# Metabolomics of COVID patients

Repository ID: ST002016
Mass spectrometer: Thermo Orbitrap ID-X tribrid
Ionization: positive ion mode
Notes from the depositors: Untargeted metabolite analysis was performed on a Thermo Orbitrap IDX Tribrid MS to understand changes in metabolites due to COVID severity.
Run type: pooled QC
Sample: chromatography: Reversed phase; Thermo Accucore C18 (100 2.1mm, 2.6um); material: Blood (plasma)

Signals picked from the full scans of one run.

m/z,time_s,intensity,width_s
293.0885,254,7.8e5,9
244.0141,254,4.0e5,43
276.1807,255,6.3e5,5
79.0214,255,4.8e5,23
235.1035,255,2.1e5,17
102.0552,255,1.8e6,8
205.0820,255,1.1e6,49
294.0958,255,6.5e5,8
355.0113,255,4.9e5,31
293.1172,255,1.8e5,6
244.1544,256,1.4e6,5
178.0904,256,1.2e6,187
246.1700,256,5.1e5,5
278.0304,256,4.6e5,8
293.0795,256,1.6e5,8
461.9879,256,1.6e5,19
238.1438,257,3.5e5,6
231.1704,258,2.4e5,5
83.0494,258,2.1e5,6
359.0071,258,1.9e5,16
101.0599,258,1.6e5,6
91.0545,258,4.6e5,9
354.0118,258,3.5e5,16
125.1074,258,2.6e5,6
111.0442,258,2.5e5,5
107.0493,258,2.2e5,14
253.1183,258,2.0e5,5
207.1105,259,8.8e5,6
119.0857,259,8.3e5,8
137.0962,259,5.7e5,4
95.0857,259,5.2e5,6
214.0897,259,3.3e5,201
258.2178,259,1.6e5,5
126.0915,259,6.1e5,6
173.1304,259,3.1e5,6
109.1014,259,2.2e5,6
172.1377,260,8.4e5,4
235.0853,260,4.7e5,7
174.1375,260,4.6e5,4
155.1067,260,3.8e5,6
172.1402,260,2.5e5,6
115.0755,260,2.2e5,5
357.0082,260,3.0e5,31
304.1504,261,2.8e5,7
265.0246,261,2.4e5,4
312.1304,262,1.5e6,4
180.0880,262,4.3e5,4
302.1965,262,1.7e5,4
350.0209,262,1.6e5,21
130.1591,262,1.5e6,7
304.1756,262,3.7e5,4
143.0721,262,2.0e5,3
202.0864,263,2.8e5,4
155.1543,263,2.5e5,17
166.5277,263,1.7e5,18
176.0554,264,4.2e5,227
426.2121,264,3.0e5,5
157.0761,264,1.8e5,7
189.0676,264,8.8e5,5
117.0573,264,4.1e5,5
115.0542,264,3.4e5,5
131.0855,264,3.0e5,8
242.0943,264,2.1e5,5
237.0870,264,1.7e5,5
206.0945,265,1.5e6,5
130.0652,265,1.3e6,5
409.1871,265,1.2e6,3
550.0993,265,8.4e5,7
170.0601,265,8.2e5,5
236.1281,265,5.0e5,5
247.1289,265,4.7e5,5
289.0497,265,2.4e5,3
331.0537,265,1.8e5,4
156.1020,265,1.5e5,3
143.0729,265,6.9e5,4
227.0792,265,3.6e5,6
142.0651,265,2.7e5,6
112.0758,265,2.1e5,3
235.1075,265,2.0e5,7
374.2074,266,1.3e6,4
160.0757,266,4.5e5,5
221.0922,266,2.9e5,5
147.1129,266,2.7e5,22
203.0817,266,2.2e5,3
173.5355,266,3.3e5,5
492.0938,266,2.6e5,5
254.0701,266,2.4e5,5
196.0604,266,1.8e5,6
284.1495,266,1.7e5,5
188.0741,267,1.5e6,6
188.0656,267,1.2e6,6
339.2278,267,7.1e5,3
188.0782,267,5.5e5,5
188.0795,267,4.0e5,2
458.1921,267,3.6e5,5
133.0842,267,2.5e5,5
188.0765,268,8.9e5,7
367.1498,268,5.7e5,8
192.0995,268,4.1e5,4
270.0545,268,2.4e5,6
